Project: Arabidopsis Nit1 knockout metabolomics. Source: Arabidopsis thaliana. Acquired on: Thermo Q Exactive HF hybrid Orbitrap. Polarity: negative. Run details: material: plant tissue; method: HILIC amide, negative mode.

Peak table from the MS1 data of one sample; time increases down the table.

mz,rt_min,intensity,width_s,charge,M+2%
279.054,4.64,3.5e5,4,-,-
72.016,4.64,2.8e5,6,-,-
255.013,4.64,2.7e5,9,-,-
154.998,4.64,2.7e5,5,-,-
208.985,4.65,3.8e6,6,-,-
122.975,4.65,3.4e6,8,1,-
385.151,4.65,3.1e6,5,1,3
101.023,4.65,2.1e6,3,1,-
132.867,4.65,1.8e6,9,-,-
418.136,4.65,1.8e6,8,1,-
115.003,4.65,1.7e6,8,-,-
124.987,4.65,1.2e6,6,-,-
210.983,4.65,1.0e6,6,-,-
116.927,4.65,7.1e5,16,-,-
321.064,4.65,7.0e5,4,-,-
400.945,4.65,6.2e5,5,-,-
182.969,4.65,4.3e5,7,-,-
131.022,4.65,3.4e5,7,-,-
359.135,4.65,3.2e5,5,-,-
290.945,4.65,2.7e5,4,-,-
383.047,4.66,4.4e6,4,-,-
391.033,4.66,1.7e6,5,-,-
117.018,4.66,7.5e5,14,-,-
194.045,4.66,5.9e5,3,-,-
127.003,4.66,5.2e5,3,-,-
130.998,4.66,4.1e5,4,-,-
189.003,4.66,4.0e5,3,-,-
163.006,4.66,3.9e5,3,-,-
228.980,4.66,3.7e5,4,-,-
240.997,4.66,3.3e5,5,-,-
577.178,4.66,3.2e5,2,-,-
229.055,4.66,2.9e5,4,-,-
60.992,4.66,2.8e5,6,-,-
83.013,4.67,3.9e6,5,1,-
147.029,4.67,2.0e6,6,1,-
68.997,4.67,4.2e5,6,-,-
73.028,4.67,1.3e6,7,-,-
155.034,4.67,3.6e5,6,-,-
185.009,4.67,2.8e5,3,-,-
130.022,4.68,2.2e6,7,-,-
